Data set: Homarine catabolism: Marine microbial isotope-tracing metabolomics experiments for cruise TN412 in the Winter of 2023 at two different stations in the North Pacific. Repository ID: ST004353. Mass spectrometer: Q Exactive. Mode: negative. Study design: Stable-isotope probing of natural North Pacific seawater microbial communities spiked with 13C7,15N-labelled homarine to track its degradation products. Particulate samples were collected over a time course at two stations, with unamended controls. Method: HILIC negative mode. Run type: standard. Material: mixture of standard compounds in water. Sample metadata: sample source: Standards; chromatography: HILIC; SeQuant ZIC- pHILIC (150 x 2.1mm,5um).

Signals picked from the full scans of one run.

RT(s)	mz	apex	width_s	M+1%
128	173.082	1.6e5	20	-
128	116.024	1.4e5	30	-
128	84.019	9.8e4	7	-
128	146.035	9.3e4	36	-
128	104.024	7.9e4	27	-
128	133.059	7.9e4	20	-
128	151.062	6.8e4	19	-
128	228.089	5.6e4	16	-
128	199.073	5.5e4	17	-
128	93.045	5.0e4	27	-
128	211.073	3.7e4	16	-
129	115.075	2.5e5	7	-
129	143.035	5.9e4	31	-
130	171.011	1.0e5	5	-
132	176.082	5.0e4	52	-
133	140.045	6.1e4	30	-
133	74.989	3.6e5	6	-
133	92.020	1.5e5	6	-
133	93.000	9.0e4	5	-
134	93.018	8.7e4	5	-
134	71.013	5.2e4	23	-
134	226.999	3.8e4	12	-
135	89.013	1.4e5	7	-
135	135.044	1.3e5	3	-
135	241.073	5.9e4	8	-
135	471.943	5.4e4	14	-
135	78.918	4.4e4	71	-
135	149.082	3.6e4	7	-
136	135.970	8.5e4	14	-
136	148.112	4.3e4	33	-
137	139.050	5.0e4	20	-
137	117.019	4.0e4	12	-
137	121.059	3.9e4	6	-
137	110.024	3.9e4	6	-
138	202.072	1.2e5	6	-
138	122.071	7.7e4	41	-
138	283.630	3.6e4	9	-
139	294.904	7.5e4	22	-
140	61.017	4.1e5	17	-
140	334.896	7.2e4	18	-
140	400.868	6.1e4	34	-
140	212.236	4.7e4	12	-
141	152.996	7.8e4	11	-
143	146.965	1.2e5	48	-
143	144.974	6.7e4	7	-
143	312.011	5.8e4	34	-
143	74.993	5.5e4	27	-
143	272.019	4.4e4	36	-
144	95.975	5.3e4	27	-
145	90.970	5.1e4	29	-
145	109.028	3.6e4	13	-
145	179.996	3.6e4	20	-
146	377.983	4.1e4	26	-
147	61.004	3.8e4	10	-
148	122.035	3.0e5	7	-
148	147.030	6.0e4	9	-
148	110.024	5.6e4	17	-
148	117.019	5.1e4	18	-
148	94.003	5.0e4	24	-
148	85.039	4.4e4	17	-
148	146.024	4.1e4	30	-
148	87.019	3.9e4	19	-
148	115.050	3.8e4	26	-
148	112.050	3.6e4	5	-
149	148.051	3.4e5	4	-
149	130.040	3.4e5	8	-
149	90.009	1.8e5	7	-
149	116.024	1.2e5	6	-
149	184.062	7.8e4	6	-
149	115.029	6.2e4	6	-
149	200.057	6.0e4	7	-
149	94.040	5.3e4	6	-
149	201.078	4.8e4	6	-
149	97.003	3.6e4	6	-
149	201.089	3.5e4	14	-
150	169.051	4.9e4	25	-
152	61.017	3.5e5	4	-
152	211.912	5.8e4	8	-
152	248.766	3.8e4	11	-
153	61.037	5.1e4	18	-
153	337.906	3.6e4	12	-
154	112.998	4.5e4	24	-
154	115.039	3.8e4	26	-
154	82.960	3.8e4	14	-
154	99.925	3.7e4	12	-
155	221.154	3.8e4	19	-
157	178.061	4.5e4	12	-
157	199.170	4.2e4	13	-
158	146.054	4.2e4	25	-
159	61.115	1.6e5	4	-
159	188.057	5.1e4	22	-
159	150.030	4.8e4	22	-
159	151.039	3.9e4	21	-
160	76.987	2.7e5	6	-
160	76.003	6.0e4	35	-
160	123.019	5.0e4	26	-
160	283.637	4.1e4	63	-
162	71.013	4.5e4	21	-
162	193.072	4.0e4	8	-
163	337.906	3.8e4	6	-
164	94.040	6.2e4	12	-
164	170.996	6.1e4	88	-
164	156.029	5.1e4	24	-
164	230.105	4.1e4	35	-
164	123.030	3.9e4	19	-
165	143.035	4.3e4	8	-
165	155.035	3.9e4	11	-
166	122.035	2.4e5	24	-
166	98.024	1.4e5	41	-
166	119.035	5.5e4	30	-
166	300.979	5.2e4	19	-
166	134.059	5.2e4	27	-
166	211.073	4.1e4	13	-
166	85.040	4.0e4	8	-
166	237.089	3.9e4	16	-
167	121.040	2.5e5	23	-
167	119.048	5.1e4	14	-
167	96.969	4.7e4	15	-
169	61.027	7.5e4	22	-
169	196.062	6.3e4	17	-
169	151.039	4.5e4	9	-
169	199.073	4.3e4	8	-
169	515.288	4.1e4	15	-
169	160.070	3.9e4	7	-
169	149.082	3.9e4	28	-
169	212.235	3.5e4	9	-
170	201.089	4.0e4	15	-
172	61.017	2.8e5	11	-
172	114.935	9.3e4	15	-
172	337.906	5.0e4	15	-
172	115.039	4.0e4	19	-
173	238.127	4.3e4	18	-
173	211.277	3.5e4	13	-
174	116.933	4.8e4	28	-
176	129.091	5.5e4	47	-
176	146.024	3.8e4	6	-
177	96.969	7.0e4	53	-
177	112.998	5.1e4	6	-
178	61.001	4.0e5	10	-
178	212.132	4.2e4	41	-
179	74.023	2.4e5	38	-
179	61.027	9.5e4	12	-
179	473.283	5.0e4	25	-
179	199.170	4.8e4	7	-
180	169.013	1.1e5	13	-
180	205.159	1.6e5	289	-
183	68.024	4.9e4	9	-
183	149.054	4.0e4	8	-
183	124.033	3.8e4	10	-
184	153.981	9.0e4	13	-
184	117.019	4.9e4	12	-
185	112.050	4.0e4	7	-
186	122.035	2.9e5	14	-
186	61.017	2.5e5	7	-
186	73.016	6.2e4	41	-
186	112.998	4.7e4	10	-
186	61.037	4.6e4	8	-
186	81.952	4.6e4	18	-
187	214.081	1.3e5	25	-
187	121.059	5.9e4	46	-
187	131.043	5.4e4	13	-
187	268.969	4.2e4	23	-
187	171.138	3.7e4	23	-
188	163.004	6.8e4	19	-
189	124.010	8.9e4	21	-
189	151.039	3.8e4	10	-
190	61.036	8.5e4	54	-
190	269.014	5.8e4	15	-
190	212.131	4.0e4	12	-
191	96.044	4.8e4	21	-
191	78.918	4.7e4	84	-
192	126.038	1.2e5	17	-
192	108.038	1.2e5	24	-
192	114.935	6.7e4	15	-
192	131.060	4.8e4	12	-
192	99.055	4.2e4	9	-
193	87.008	6.0e4	20	-
193	159.030	4.7e4	11	-
194	86.023	3.8e5	113	-
194	94.029	1.4e5	7	-
194	178.061	6.4e4	23	-
194	115.039	3.5e4	9	-
195	89.013	1.9e5	33	-
195	133.040	1.4e5	19	-
195	300.979	1.1e5	10	-
195	471.943	1.1e5	9	-
195	117.020	9.9e4	5	-
195	169.051	6.5e4	25	-
195	255.100	5.4e4	18	-
195	107.060	4.1e4	14	-
195	124.034	3.7e4	14	-
196	184.007	7.0e4	12	-
196	155.035	6.8e4	37	-
196	473.282	6.7e4	23	-
196	114.935	6.2e4	16	-
196	237.089	5.4e4	22	-
196	227.104	5.0e4	32	-
196	108.044	3.9e4	5	-
197	146.071	2.3e5	40	-
197	61.115	2.1e5	12	-
